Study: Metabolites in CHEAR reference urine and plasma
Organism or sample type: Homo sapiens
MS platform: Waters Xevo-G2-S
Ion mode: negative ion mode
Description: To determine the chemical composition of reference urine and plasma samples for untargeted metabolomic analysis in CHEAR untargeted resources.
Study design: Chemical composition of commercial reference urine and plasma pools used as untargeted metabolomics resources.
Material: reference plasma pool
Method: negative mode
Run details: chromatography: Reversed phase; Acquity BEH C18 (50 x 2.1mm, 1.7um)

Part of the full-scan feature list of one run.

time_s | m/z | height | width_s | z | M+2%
196 | 894.847 | 1.3e5 | 4 | 1 | -
196 | 758.868 | 1.2e5 | 5 | 1 | -
196 | 962.833 | 1.1e5 | 7 | - | -
196 | 1030.821 | 8.6e4 | 5 | - | -
196 | 861.367 | 6.2e4 | 5 | - | -
196 | 248.054 | 2.9e4 | 3 | - | -
196 | 963.377 | 1.9e4 | 5 | - | -
196 | 690.896 | 1.7e4 | 7 | - | -
196 | 853.872 | 1.5e4 | 8 | - | -
196 | 1155.470 | 1.5e4 | 4 | - | -
196 | 793.339 | 1.5e4 | 5 | - | -
197 | 963.337 | 5.0e4 | 5 | - | -
197 | 793.371 | 3.6e4 | 6 | - | -
197 | 1031.344 | 3.4e4 | 4 | - | -
197 | 657.963 | 2.2e4 | 4 | - | -
197 | 793.943 | 2.0e4 | 7 | - | -
197 | 929.822 | 1.8e4 | 5 | - | -
197 | 751.883 | 1.6e4 | 5 | - | -
197 | 921.857 | 1.6e4 | 5 | - | -
198 | 710.896 | 3.2e4 | 14 | - | -
198 | 778.884 | 3.2e4 | 11 | - | -
199 | 846.872 | 2.2e4 | 11 | - | -
201 | 225.062 | 3.5e4 | 8 | - | -
201 | 179.056 | 3.4e4 | 5 | - | -
202 | 215.033 | 2.2e4 | 11 | - | -
203 | 574.922 | 3.5e4 | 11 | - | -
203 | 642.910 | 3.4e4 | 11 | 1 | -
204 | 370.959 | 5.1e4 | 11 | 1 | -
204 | 438.947 | 3.6e4 | 12 | - | -
204 | 506.935 | 3.6e4 | 11 | - | -
204 | 348.977 | 3.0e4 | 11 | - | -
205 | 280.989 | 6.5e4 | 10 | 1 | -
206 | 427.013 | 1.5e4 | 8 | - | -
207 | 340.001 | 2.3e4 | 12 | - | -
208 | 254.925 | 4.7e4 | 7 | - | -
208 | 322.914 | 2.9e4 | 8 | - | -
208 | 164.957 | 2.0e4 | 6 | - | -
208 | 390.901 | 1.6e4 | 4 | - | -
209 | 332.959 | 3.2e4 | 4 | - | -
209 | 96.969 | 3.0e4 | 5 | - | -
209 | 198.918 | 2.0e4 | 4 | - | -
209 | 306.896 | 2.0e4 | 4 | - | -
209 | 195.051 | 1.6e4 | 8 | - | -
209 | 216.928 | 1.5e4 | 4 | - | -
209 | 78.959 | 1.5e4 | 6 | - | -
210 | 315.042 | 2.3e5 | 10 | 1 | 4
210 | 373.008 | 3.4e4 | 13 | - | -
211 | 313.065 | 1.4e5 | 5 | 1 | -
211 | 335.047 | 7.2e4 | 4 | 1 | -
211 | 433.019 | 6.4e4 | 6 | - | -
211 | 357.029 | 4.4e4 | 4 | - | -
211 | 455.003 | 4.1e4 | 5 | - | -
211 | 476.986 | 2.7e4 | 5 | - | -
211 | 552.978 | 2.5e4 | 3 | - | -
211 | 574.955 | 2.0e4 | 3 | - | -
211 | 605.159 | 1.9e4 | 6 | - | -
212 | 191.020 | 1.4e6 | 8 | 1 | 2
212 | 291.084 | 4.5e5 | 7 | 1 | -
212 | 111.009 | 3.8e5 | 8 | 1 | 1
212 | 173.009 | 8.0e4 | 8 | 1 | -
212 | 411.036 | 5.9e4 | 5 | - | -
212 | 87.009 | 2.9e4 | 9 | - | -
212 | 129.019 | 2.9e4 | 9 | - | -
212 | 800.007 | 1.5e4 | 6 | - | -
214 | 680.051 | 2.8e4 | 5 | 1 | -
214 | 756.045 | 2.6e4 | 7 | - | -
214 | 778.038 | 1.8e4 | 6 | 1 | -
215 | 658.068 | 5.6e4 | 8 | 1 | -
215 | 558.006 | 1.8e4 | 8 | 1 | -
215 | 561.922 | 1.6e4 | 12 | - | -
216 | 463.950 | 8.7e4 | 9 | 1 | 4
216 | 778.968 | 5.8e4 | 6 | 1 | -
216 | 485.931 | 4.6e4 | 7 | - | -
216 | 1077.965 | 4.0e4 | 6 | 1 | -
216 | 553.919 | 1.8e4 | 9 | - | -
216 | 1003.053 | 1.7e4 | 5 | - | -
217 | 830.937 | 6.7e4 | 6 | 1 | -
217 | 343.944 | 6.6e4 | 7 | - | -
217 | 708.996 | 2.3e4 | 7 | - | -
217 | 950.895 | 2.0e4 | 5 | - | -
217 | 411.982 | 1.7e4 | 8 | - | -
217 | 928.920 | 1.6e4 | 6 | 1 | -
218 | 710.981 | 2.5e5 | 7 | 1 | 6
218 | 808.958 | 8.4e4 | 8 | 1 | -
218 | 660.051 | 2.0e4 | 5 | - | -
219 | 1055.996 | 3.0e4 | 7 | 1 | -
219 | 1003.083 | 2.4e4 | 10 | - | -
219 | 561.929 | 1.7e4 | 12 | 1 | -
219 | 1055.950 | 1.5e4 | 7 | - | -
221 | 389.051 | 4.5e4 | 10 | 1 | 8
222 | 636.088 | 4.2e4 | 28 | 1 | 4
224 | 1032.022 | 1.6e4 | 12 | - | -
225 | 1153.962 | 7.5e4 | 14 | 1 | -
225 | 1055.987 | 5.7e4 | 16 | 1 | -
225 | 1151.972 | 1.5e4 | 11 | - | -
226 | 344.144 | 2.0e5 | 13 | - | -
226 | 344.083 | 3.3e4 | 13 | - | -
226 | 1132.997 | 3.0e4 | 10 | - | -
227 | 1036.009 | 1.9e4 | 16 | - | -
228 | 1034.973 | 2.0e4 | 20 | - | -
